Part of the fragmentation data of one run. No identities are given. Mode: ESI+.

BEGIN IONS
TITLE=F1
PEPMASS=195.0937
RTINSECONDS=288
97.101 41
111.044 40
113.938 37
120.094 20
128.948 23
135.045 100
137.094 38
147.115 34
150.064 26
153.078 16
170.985 46
176.030 29
188.988 23
190.960 26
191.120 21
END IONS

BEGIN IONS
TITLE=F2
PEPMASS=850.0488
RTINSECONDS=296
127.987 14
210.080 12
339.939 15
374.180 21
397.245 12
448.923 12
523.946 14
563.973 16
606.820 14
680.268 13
808.000 100
827.152 21
847.189 21
847.259 15
847.318 21
847.475 19
847.798 13
850.044 33
END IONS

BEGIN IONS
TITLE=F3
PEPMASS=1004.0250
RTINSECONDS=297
82.944 17
167.036 14
178.135 20
286.903 15
368.194 16
453.956 15
462.940 15
547.804 15
612.310 17
843.935 14
851.000 18
943.990 100
944.976 27
966.750 19
981.102 15
982.745 24
994.271 17
997.346 15
END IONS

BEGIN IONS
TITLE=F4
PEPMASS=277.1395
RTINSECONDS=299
82.944 67
109.079 43
112.993 76
141.131 98
150.125 100
157.093 57
158.067 63
164.991 71
167.028 73
171.059 57
191.039 65
210.973 59
211.990 55
219.143 84
235.975 84
237.108 92
247.084 78
254.251 41
END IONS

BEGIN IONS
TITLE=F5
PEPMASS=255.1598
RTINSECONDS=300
83.083 15
88.080 17
99.987 11
109.098 15
125.096 18
127.115 12
151.145 11
154.916 11
163.063 13
195.135 100
196.148 29
201.016 12
205.024 13
214.988 12
226.120 16
229.107 13
236.980 12
255.162 54
END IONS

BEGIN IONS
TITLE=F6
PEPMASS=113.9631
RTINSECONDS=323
112.528 11
113.964 100
114.073 16
END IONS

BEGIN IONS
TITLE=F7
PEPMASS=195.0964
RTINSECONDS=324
78.994 33
90.062 29
97.104 28
107.048 26
125.976 25
127.094 23
135.044 56
136.050 23
136.085 22
138.062 19
139.069 19
139.120 24
146.952 17
147.009 18
152.084 15
168.981 44
188.923 12
195.098 100
END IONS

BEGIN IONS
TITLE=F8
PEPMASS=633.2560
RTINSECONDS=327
144.083 8
162.083 8
212.129 8
253.141 7
255.113 10
273.127 9
299.140 32
300.143 13
328.130 10
330.158 7
386.100 7
401.865 8
414.992 7
476.713 7
485.758 7
518.409 8
567.432 7
633.257 100
END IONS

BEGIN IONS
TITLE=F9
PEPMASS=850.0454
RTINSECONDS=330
86.092 11
143.120 10
166.134 11
210.917 10
245.075 11
258.960 15
417.004 12
544.975 11
545.978 11
572.866 12
694.025 11
721.240 11
723.386 11
791.400 11
808.005 100
809.014 20
820.949 11
847.207 12
END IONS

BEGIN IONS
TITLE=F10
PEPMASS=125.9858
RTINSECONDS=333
84.959 100
107.084 14
107.107 4
END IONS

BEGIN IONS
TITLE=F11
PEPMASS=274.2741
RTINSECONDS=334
80.941 6
101.057 7
107.056 7
114.921 7
158.154 6
161.011 9
193.098 10
215.102 7
219.097 5
226.984 4
231.056 8
241.105 7
254.251 5
255.252 18
256.282 7
258.181 5
272.264 7
274.276 100
END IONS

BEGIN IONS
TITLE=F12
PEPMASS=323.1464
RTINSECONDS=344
109.048 14
161.019 11
161.061 7
174.899 10
175.943 11
190.956 8
207.928 9
216.908 8
221.035 11
251.127 13
253.071 17
265.060 8
269.117 16
284.991 11
300.043 12
305.074 10
321.235 7
323.149 100
END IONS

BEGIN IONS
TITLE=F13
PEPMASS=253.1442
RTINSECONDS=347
81.069 9
99.987 10
123.116 9
126.061 11
149.019 8
163.035 7
168.070 11
193.930 10
195.068 9
203.130 8
212.002 9
219.217 8
225.146 63
228.941 8
231.031 10
235.185 9
236.165 13
253.144 100
END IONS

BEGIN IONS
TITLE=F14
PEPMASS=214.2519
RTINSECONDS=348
82.071 28
84.959 66
85.094 29
131.929 100
132.890 78
149.942 40
151.110 35
173.876 30
177.148 46
179.173 27
190.957 44
195.168 40
207.016 44
END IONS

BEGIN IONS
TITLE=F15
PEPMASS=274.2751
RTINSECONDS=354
86.058 62
91.053 100
95.083 84
126.026 95
160.990 60
171.111 78
194.858 67
195.104 64
207.030 67
215.019 76
215.062 42
217.050 84
228.032 73
245.151 67
251.121 73
256.264 53
END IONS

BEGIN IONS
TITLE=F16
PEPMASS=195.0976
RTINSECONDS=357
80.952 88
83.021 95
94.069 71
108.052 98
110.925 60
131.968 76
132.970 31
134.959 100
135.043 86
136.054 50
142.063 90
152.927 71
152.972 62
153.022 67
159.019 64
172.980 83
174.973 74
177.127 79
END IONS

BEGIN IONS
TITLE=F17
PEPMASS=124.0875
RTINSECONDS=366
84.958 11
106.901 7
107.062 13
124.086 100
END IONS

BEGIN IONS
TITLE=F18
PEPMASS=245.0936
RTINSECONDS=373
107.087 16
110.979 25
118.979 14
124.990 14
133.041 15
133.063 14
135.080 49
142.046 16
154.043 17
169.052 16
178.058 18
191.035 20
198.143 20
209.007 14
209.048 15
226.178 14
236.089 100
245.095 47
END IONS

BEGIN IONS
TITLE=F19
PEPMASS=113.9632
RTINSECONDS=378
85.042 9
90.946 7
99.006 11
113.963 100
END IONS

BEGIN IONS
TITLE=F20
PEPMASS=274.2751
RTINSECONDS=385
98.989 25
139.037 22
153.059 15
166.075 12
173.943 15
177.040 13
195.021 22
198.964 12
201.073 18
201.123 17
216.003 21
226.988 12
228.989 16
262.798 24
263.145 15
264.155 21
272.137 12
274.275 100
END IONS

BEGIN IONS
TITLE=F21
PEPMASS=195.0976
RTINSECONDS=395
109.101 59
113.963 40
119.005 28
135.044 100
136.048 31
136.121 28
138.062 63
170.960 11
172.979 70
193.053 18
195.101 83
END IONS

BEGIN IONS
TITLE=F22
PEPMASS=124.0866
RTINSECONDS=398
84.961 13
87.039 9
90.945 7
96.077 7
124.085 100
END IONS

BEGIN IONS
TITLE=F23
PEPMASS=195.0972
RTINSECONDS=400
113.963 100
123.041 46
134.985 59
135.046 66
136.073 58
136.932 63
137.098 61
140.899 59
152.939 42
154.972 76
170.981 58
177.056 61
178.998 36
179.104 59
END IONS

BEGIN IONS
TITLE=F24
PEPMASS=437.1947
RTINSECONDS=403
80.949 7
133.069 7
134.067 9
173.093 8
193.136 9
216.000 8
267.131 8
279.089 10
281.139 8
283.912 8
305.133 8
322.234 9
334.865 9
354.925 10
377.398 11
395.098 8
415.079 8
437.199 100
END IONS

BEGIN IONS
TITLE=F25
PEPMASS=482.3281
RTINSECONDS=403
99.988 14
109.104 17
131.069 11
161.021 10
166.062 14
184.075 100
187.006 12
210.952 11
241.093 11
255.057 13
323.165 14
335.895 11
372.852 11
375.165 13
424.755 12
437.140 12
445.297 12
482.328 82
END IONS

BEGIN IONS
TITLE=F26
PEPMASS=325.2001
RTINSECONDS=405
95.083 11
102.093 15
120.093 11
125.059 20
149.056 11
153.053 17
163.111 18
209.120 75
210.122 13
237.112 99
269.136 100
270.140 24
271.172 11
277.091 16
286.915 11
293.178 51
319.079 11
325.203 89
END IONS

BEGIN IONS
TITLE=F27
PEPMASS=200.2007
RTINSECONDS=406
76.926 13
84.935 8
88.078 9
99.988 8
110.974 7
113.963 8
123.009 7
128.949 12
143.002 8
145.062 8
146.013 8
153.163 8
153.962 13
154.834 8
179.021 7
181.149 8
184.985 9
200.202 100
END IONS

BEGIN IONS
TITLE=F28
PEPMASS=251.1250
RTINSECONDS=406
80.945 12
118.993 13
121.040 13
128.951 14
136.965 12
157.020 8
198.952 11
204.025 12
208.856 14
236.960 21
247.953 11
251.125 100
END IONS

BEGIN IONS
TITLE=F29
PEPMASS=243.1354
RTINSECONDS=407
113.965 11
121.025 14
123.041 10
131.086 11
135.118 9
140.987 10
168.117 11
170.196 12
176.980 10
184.012 13
186.970 8
187.963 10
195.133 11
201.863 11
215.027 16
218.860 8
223.058 9
243.135 100
END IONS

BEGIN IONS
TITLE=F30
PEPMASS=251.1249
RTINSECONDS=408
85.063 15
98.991 27
107.084 25
109.097 16
132.988 15
149.059 12
163.113 13
183.174 15
184.908 15
189.008 12
209.978 12
210.130 22
210.978 20
212.114 20
218.996 14
237.120 18
240.079 20
251.127 100
END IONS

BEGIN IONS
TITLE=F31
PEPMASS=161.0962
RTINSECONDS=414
113.962 8
118.026 8
133.102 6
136.975 5
137.965 8
147.076 10
161.096 100
END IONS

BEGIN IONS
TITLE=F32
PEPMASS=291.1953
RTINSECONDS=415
104.108 5
111.028 5
124.998 6
151.037 6
177.128 5
198.965 6
203.102 9
218.158 5
218.949 6
233.152 8
234.155 10
240.098 8
242.133 5
249.084 5
249.184 73
250.189 7
276.981 7
291.198 100
END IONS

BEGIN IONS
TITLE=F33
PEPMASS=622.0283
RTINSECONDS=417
80.893 6
117.062 4
210.947 4
212.918 4
224.977 4
229.922 9
245.933 6
246.915 6
247.934 5
248.918 5
254.925 7
271.931 5
274.928 7
374.970 4
393.975 7
455.985 13
540.018 9
622.030 100
END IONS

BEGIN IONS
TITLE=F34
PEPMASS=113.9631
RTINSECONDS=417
100.934 12
113.961 100
END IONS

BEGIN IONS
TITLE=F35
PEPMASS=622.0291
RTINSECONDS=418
83.020 9
227.927 10
228.913 10
245.935 7
265.945 5
269.939 14
285.021 5
288.929 6
289.944 14
331.948 11
393.969 17
413.982 13
455.989 7
475.948 6
478.005 10
540.008 19
562.145 6
622.027 100
END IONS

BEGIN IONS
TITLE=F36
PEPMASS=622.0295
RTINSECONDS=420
104.108 11
123.118 6
207.975 3
227.922 4
267.936 4
278.844 4
287.111 3
290.923 4
309.960 4
393.968 5
413.968 4
445.223 4
457.992 4
506.713 4
540.005 16
558.010 4
619.281 4
622.030 100
END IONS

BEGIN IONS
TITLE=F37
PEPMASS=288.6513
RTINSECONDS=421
86.097 52
104.105 59
109.103 37
125.002 86
143.001 55
147.958 30
161.136 40
170.914 34
184.073 94
188.921 29
198.114 30
211.068 40
237.997 100
240.095 49
244.957 30
256.024 30
257.004 29
279.122 30
END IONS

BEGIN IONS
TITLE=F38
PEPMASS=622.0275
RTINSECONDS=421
104.106 16
231.081 5
247.930 10
267.937 8
273.139 5
274.925 10
285.949 8
315.069 6
348.113 7
351.951 7
393.974 18
413.984 8
475.998 11
518.182 6
540.000 11
560.304 6
574.254 8
622.028 100
END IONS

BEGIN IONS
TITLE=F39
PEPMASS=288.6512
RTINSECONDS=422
80.055 25
81.071 25
89.015 28
93.067 25
104.107 34
119.019 34
158.916 28
162.944 26
184.071 100
193.017 23
240.096 59
240.955 26
249.186 23
252.941 26
262.149 29
274.014 26
280.143 57
281.082 26
END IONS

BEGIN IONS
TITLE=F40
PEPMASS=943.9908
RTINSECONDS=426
104.107 17
129.101 15
146.982 11
329.999 12
387.050 11
393.211 11
437.192 11
621.078 11
650.911 12
655.482 12
708.380 14
797.413 11
898.685 22
917.706 14
922.016 13
927.995 13
937.405 13
943.993 100
END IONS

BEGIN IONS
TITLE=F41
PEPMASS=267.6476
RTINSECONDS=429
96.043 13
98.986 30
112.985 16
126.986 8
131.057 8
135.923 20
136.929 25
139.034 19
151.114 11
162.942 19
180.954 11
184.073 79
193.011 10
194.136 13
224.106 10
240.062 10
240.101 100
249.225 9
END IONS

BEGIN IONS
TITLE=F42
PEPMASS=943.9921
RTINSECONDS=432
104.108 32
120.079 32
136.079 14
140.067 11
181.063 22
184.108 12
187.045 12
226.114 12
243.132 12
324.138 13
442.352 12
444.239 12
547.819 17
548.040 13
706.728 12
851.432 12
853.572 14
943.998 100
END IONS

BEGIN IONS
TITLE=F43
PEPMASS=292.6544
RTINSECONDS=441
95.086 78
112.992 89
148.962 76
151.126 69
167.009 62
167.155 71
189.054 82
198.963 91
210.962 60
213.167 73
236.147 100
237.105 84
240.095 84
242.923 73
250.042 62
263.232 67
274.913 58
275.050 91
END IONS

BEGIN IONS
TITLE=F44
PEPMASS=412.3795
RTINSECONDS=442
119.086 16
185.046 16
196.858 14
211.130 12
247.099 14
250.818 13
264.117 14
281.140 14
299.771 13
312.292 54
314.296 13
316.810 19
337.066 15
337.985 13
340.104 20
362.261 16
393.054 16
412.373 100
END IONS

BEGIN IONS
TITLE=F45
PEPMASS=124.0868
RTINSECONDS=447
95.045 4
124.086 100
END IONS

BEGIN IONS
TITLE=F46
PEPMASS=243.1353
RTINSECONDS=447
80.948 9
106.085 12
130.980 14
132.092 20
133.914 11
139.002 12
140.001 12
141.957 29
157.104 19
159.973 18
202.943 15
203.993 14
204.091 18
243.135 100
END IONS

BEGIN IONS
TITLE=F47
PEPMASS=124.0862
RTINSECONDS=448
113.965 6
124.085 100
END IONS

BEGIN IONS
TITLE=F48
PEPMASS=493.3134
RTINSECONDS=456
104.106 5
111.073 2
142.058 2
155.011 1
155.065 2
166.068 1
171.060 2
184.074 10
246.235 1
270.940 1
278.136 1
314.833 1
332.845 1
409.838 1
425.020 1
453.263 1
455.220 1
493.314 100
END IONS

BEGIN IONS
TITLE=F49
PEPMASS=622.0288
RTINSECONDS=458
104.107 5
133.087 3
148.080 4
157.013 3
164.958 6
185.983 5
198.979 4
223.973 3
245.934 5
274.932 6
289.937 4
309.951 5
313.160 3
395.963 4
415.975 4
540.006 14
558.004 4
622.029 100
END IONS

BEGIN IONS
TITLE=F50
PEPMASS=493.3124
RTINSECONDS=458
98.979 5
109.066 4
111.119 4
127.038 4
138.911 4
155.010 5
165.021 5
184.073 39
189.124 5
256.885 4
293.020 5
313.271 4
339.072 5
387.825 4
455.139 4
473.184 7
491.284 4
493.315 100
END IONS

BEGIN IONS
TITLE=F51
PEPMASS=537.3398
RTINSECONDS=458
104.099 10
165.026 9
168.859 10
184.080 12
192.960 9
227.951 9
293.894 8
319.049 9
364.068 11
365.144 15
385.831 9
396.709 9
415.967 9
499.486 9
501.200 35
511.780 13
516.006 9
537.345 100
END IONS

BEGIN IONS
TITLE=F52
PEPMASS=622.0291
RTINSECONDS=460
104.107 8
105.113 7
229.915 6
243.939 6
274.931 9
291.937 10
331.952 11
337.842 8
349.967 8
351.962 6
373.957 6
375.960 7
393.956 9
455.987 6
475.996 7
540.002 14
558.007 8
622.030 100
END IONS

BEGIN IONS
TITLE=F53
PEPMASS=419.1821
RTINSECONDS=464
109.104 4
135.112 5
145.015 5
150.018 5
183.047 5
207.890 6
229.193 4
245.080 4
263.236 9
328.066 5
345.107 4
359.131 5
359.891 6
361.276 5
371.785 6
383.227 5
390.750 8
419.186 100
END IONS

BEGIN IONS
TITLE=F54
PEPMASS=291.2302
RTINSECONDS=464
124.087 9
138.992 12
152.964 10
200.856 17
204.077 7
216.142 7
235.104 7
249.187 11
259.026 13
291.234 100
END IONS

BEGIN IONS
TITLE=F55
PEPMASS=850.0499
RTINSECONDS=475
104.103 10
142.936 9
181.092 10
184.072 22
236.967 10
248.912 12
304.158 9
360.988 12
561.276 10
629.846 10
636.112 9
659.365 10
777.040 11
806.454 9
808.004 100
808.965 15
809.006 10
850.039 11
END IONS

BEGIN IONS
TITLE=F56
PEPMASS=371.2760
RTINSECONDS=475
91.057 7
101.063 9
119.055 11
123.115 8
129.055 8
139.147 10
142.964 9
190.172 9
228.143 10
232.100 11
254.055 9
283.964 8
285.002 8
323.923 8
331.306 9
355.286 13
369.233 16
371.278 100
END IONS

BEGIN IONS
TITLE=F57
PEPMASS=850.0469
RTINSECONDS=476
169.082 9
181.061 8
184.072 29
196.784 9
225.934 8
227.931 8
421.237 8
449.988 9
463.274 8
563.973 10
675.969 10
682.962 8
764.993 10
790.177 8
808.000 100
808.998 19
847.966 10
850.057 17
END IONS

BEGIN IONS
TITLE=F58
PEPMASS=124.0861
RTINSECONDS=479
84.957 6
107.063 6
116.970 6
124.085 100
END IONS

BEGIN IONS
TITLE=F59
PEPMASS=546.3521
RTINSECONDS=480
146.981 41
245.923 7
267.270 7
292.975 7
340.714 7
341.306 43
342.304 12
389.093 7
403.749 8
410.755 7
487.284 42
488.291 9
489.147 8
499.491 14
519.298 8
527.002 11
527.988 7
546.357 100
END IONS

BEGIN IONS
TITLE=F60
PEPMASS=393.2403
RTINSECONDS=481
86.098 14
98.984 15
140.151 15
149.020 19
155.009 100
155.140 14
173.064 18
184.076 20
215.952 14
223.060 15
309.178 17
323.237 15
345.125 23
347.778 14
359.287 17
380.275 34
391.040 17
393.236 27
END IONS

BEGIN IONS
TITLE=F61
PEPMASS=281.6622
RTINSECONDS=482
104.109 20
130.023 24
148.035 21
149.019 19
154.130 19
167.042 14
169.162 21
176.047 17
181.022 14
184.048 17
184.072 50
210.968 17
220.881 20
240.097 100
240.269 18
242.836 24
245.222 18
246.985 20
END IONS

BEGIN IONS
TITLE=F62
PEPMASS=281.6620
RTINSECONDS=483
86.096 14
93.069 13
158.180 25
163.142 15
171.104 20
180.956 15
184.073 100
188.124 15
195.176 23
216.972 17
220.100 14
222.148 18
224.105 15
240.096 23
241.127 25
263.238 15
265.248 19
268.157 19
END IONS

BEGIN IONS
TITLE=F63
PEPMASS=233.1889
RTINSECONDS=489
93.069 11
105.070 7
109.931 6
132.973 10
139.986 7
144.092 7
149.080 6
159.120 8
168.970 8
190.986 10
200.069 12
209.936 8
210.960 9
217.160 25
218.160 6
223.153 10
229.124 6
233.191 100
END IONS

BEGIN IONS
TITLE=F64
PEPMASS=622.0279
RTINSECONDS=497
172.961 4
191.104 6
227.927 4
229.918 5
243.945 5
250.913 4
253.103 3
269.133 3
269.916 3
289.944 6
292.924 5
331.949 5
373.967 3
468.996 3
477.982 16
540.005 14
558.032 3
622.031 100
END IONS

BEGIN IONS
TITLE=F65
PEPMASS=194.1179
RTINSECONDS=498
84.055 13
84.935 8
85.947 7
111.115 9
130.930 8
135.043 19
136.932 12
137.070 10
152.895 6
166.098 9
188.990 9
194.119 100
END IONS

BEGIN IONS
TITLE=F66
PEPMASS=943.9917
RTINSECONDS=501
104.105 10
110.071 13
135.113 11
292.864 9
293.127 9
349.044 10
444.143 9
546.312 13
573.692 10
580.977 9
625.516 11
636.804 11
639.000 13
660.329 9
807.246 13
817.066 15
942.470 11
943.989 100
END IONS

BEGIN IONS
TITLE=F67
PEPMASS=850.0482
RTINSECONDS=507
137.061 10
158.967 12
184.072 36
185.072 14
187.948 14
220.009 10
241.064 10
289.092 13
533.377 10
538.982 11
617.148 13
655.960 10
788.745 11
808.005 100
808.967 12
809.015 14
830.614 10
850.049 40
END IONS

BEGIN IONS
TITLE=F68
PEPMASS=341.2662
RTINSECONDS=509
98.095 4
109.105 6
116.996 5
121.095 5
133.104 9
134.016 8
181.010 7
184.068 10
209.900 7
219.006 5
227.180 4
236.944 5
249.046 7
261.173 7
267.200 6
318.014 8
331.221 5
341.263 100
END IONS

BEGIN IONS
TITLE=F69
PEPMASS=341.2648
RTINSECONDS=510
83.083 7
97.104 7
151.852 6
157.031 7
158.945 7
169.927 7
175.041 7
208.116 6
217.862 8
254.916 7
262.924 7
266.080 8
290.748 7
301.144 8
323.270 7
325.172 6
339.156 8
341.266 100
END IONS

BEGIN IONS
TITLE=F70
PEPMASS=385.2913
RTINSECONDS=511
84.079 11
96.078 8
153.938 8
197.078 6
217.996 10
218.918 8
222.918 9
244.139 9
262.804 5
297.910 7
300.034 7
306.893 7
324.069 10
337.213 6
350.082 5
351.053 7
383.262 5
385.292 100
END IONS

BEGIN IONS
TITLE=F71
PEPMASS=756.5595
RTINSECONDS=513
86.096 5
104.108 6
124.999 8
145.166 3
146.982 3
184.073 100
185.075 15
282.004 4
323.919 3
339.899 5
383.898 3
431.733 3
545.215 4
578.161 3
585.511 3
688.047 3
754.539 3
756.560 19
END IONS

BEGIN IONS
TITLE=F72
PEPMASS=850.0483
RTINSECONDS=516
80.947 13
164.992 14
184.074 54
228.910 12
273.978 10
297.927 10
343.995 14
345.195 13
432.963 11
443.191 10
558.540 10
568.502 10
693.500 10
784.549 11
808.002 100
809.005 23
847.064 10
850.049 21
END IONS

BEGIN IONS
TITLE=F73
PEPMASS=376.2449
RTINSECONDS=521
82.941 6
111.115 7
128.953 8
171.119 8
192.954 6
195.979 7
204.097 7
207.136 7
259.090 8
292.950 6
314.216 13
316.227 6
329.152 7
335.030 8
335.293 6
339.224 7
364.963 6
376.244 100
END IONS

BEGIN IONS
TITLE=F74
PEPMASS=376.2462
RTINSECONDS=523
112.064 14
116.079 18
151.945 8
156.889 11
184.136 11
193.075 19
200.858 15
225.796 12
229.012 9
233.177 8
267.266 12
279.188 10
289.991 18
337.108 18
343.225 10
369.369 11
374.129 10
376.248 100
END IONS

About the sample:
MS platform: maXis 4G
Run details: run type: blank
Dataset: Nobel twin study blood plasma
Tags: blood, serum, twins, NAFLD, Cirrhosis
Repository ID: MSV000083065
